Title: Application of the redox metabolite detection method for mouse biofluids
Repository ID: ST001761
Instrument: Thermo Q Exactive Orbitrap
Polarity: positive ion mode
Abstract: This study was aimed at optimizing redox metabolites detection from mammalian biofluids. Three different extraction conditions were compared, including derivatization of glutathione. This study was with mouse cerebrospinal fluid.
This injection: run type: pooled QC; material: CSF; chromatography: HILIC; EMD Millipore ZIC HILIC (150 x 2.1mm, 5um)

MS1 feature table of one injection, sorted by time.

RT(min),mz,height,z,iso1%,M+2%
13.07,196.105,1.9e4,-,-,-
13.07,166.097,1.8e4,-,-,-
13.07,91.054,1.6e4,-,-,-
13.07,402.881,1.5e4,-,-,-
13.10,304.899,3.2e4,-,-,-
13.10,178.903,2.0e4,-,-,-
13.10,155.047,1.9e4,-,-,-
13.10,159.157,1.9e4,-,-,-
13.10,165.091,1.7e4,-,-,-
13.10,213.185,1.7e4,-,-,-
13.10,360.362,1.6e4,-,-,-
13.10,326.146,1.4e4,-,-,-
13.10,238.180,1.3e4,-,-,-
13.10,227.163,1.0e4,-,-,-
13.14,340.881,3.1e4,-,-,-
13.14,250.891,2.6e4,-,-,-
13.14,241.154,2.6e4,-,-,-
13.14,374.856,2.3e4,-,-,-
13.14,158.117,2.2e4,-,-,-
13.14,120.044,2.1e4,-,-,-
13.14,148.025,2.0e4,-,-,-
13.14,144.102,1.9e4,-,-,-
13.14,240.142,1.8e4,-,-,-
13.14,352.921,1.8e4,-,-,-
13.18,131.162,2.9e4,-,-,-
13.18,79.021,2.7e4,-,-,-
13.18,142.948,2.6e4,-,-,-
13.18,116.002,2.3e4,-,-,-
13.18,179.128,2.1e4,-,-,-
13.18,171.959,2.0e4,-,-,-
13.18,221.138,1.8e4,-,-,-
13.18,219.983,1.8e4,-,-,-
13.18,170.117,1.7e4,-,-,-
13.18,184.920,1.6e4,-,-,-
13.18,224.185,1.6e4,-,-,-
13.21,182.165,2.8e4,-,-,-
13.21,416.373,2.7e4,-,-,-
13.21,239.128,2.0e4,-,-,-
13.21,252.159,1.9e4,-,-,-
13.21,405.299,1.9e4,-,-,-
